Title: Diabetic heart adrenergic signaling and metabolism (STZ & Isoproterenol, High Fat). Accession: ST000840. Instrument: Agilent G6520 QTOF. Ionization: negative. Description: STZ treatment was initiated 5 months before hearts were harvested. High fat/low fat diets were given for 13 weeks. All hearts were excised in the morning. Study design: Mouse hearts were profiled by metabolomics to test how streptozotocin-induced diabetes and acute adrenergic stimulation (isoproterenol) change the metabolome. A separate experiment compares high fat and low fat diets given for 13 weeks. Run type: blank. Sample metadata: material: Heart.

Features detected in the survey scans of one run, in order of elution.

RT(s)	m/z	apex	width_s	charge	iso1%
627	974.258	3.4e3	61	-	-
627	966.271	3.4e3	61	-	-
627	1034.213	2.4e3	59	-	-
627	651.500	2.4e3	56	-	-
627	742.431	1.8e3	57	-	-
628	682.476	3.8e3	57	-	-
628	858.344	2.2e3	58	1	31
628	821.380	2.0e3	59	-	-
629	823.377	4.3e3	57	-	-
629	614.541	2.3e3	73	-	-
630	677.483	4.2e3	59	-	-
630	767.415	3.2e3	58	-	-
631	556.577	5.7e3	53	-	-
631	674.488	5.2e3	61	1	40
631	619.526	2.9e3	56	-	-
631	621.524	2.0e3	63	-	-
631	812.367	2.0e3	40	-	-
631	959.941	1.5e3	94	-	-
632	648.510	4.4e3	46	-	-
632	624.519	3.1e3	50	-	-
632	735.440	3.0e3	62	-	-
634	566.561	4.6e3	50	-	-
634	649.503	4.0e3	60	-	-
635	679.481	3.3e3	59	-	-
636	448.650	4.7e3	51	-	-
637	802.384	2.4e3	59	1	29
637	768.415	2.2e3	31	-	-
637	271.967	1.6e3	13	-	-
637	626.515	1.5e3	35	-	-
638	382.705	3.1e3	55	-	-
638	314.968	1.5e3	46	-	-
638	578.541	1.4e3	21	-	-
640	96.916	4.6e3	92	-	-
640	332.735	1.6e3	47	-	-
640	374.933	1.6e3	50	-	-
640	145.053	1.4e3	33	-	-
640	368.978	1.4e3	7	-	-
642	508.604	2.8e3	49	-	-
642	765.532	2.0e3	75	-	-
642	810.368	1.9e3	40	-	-
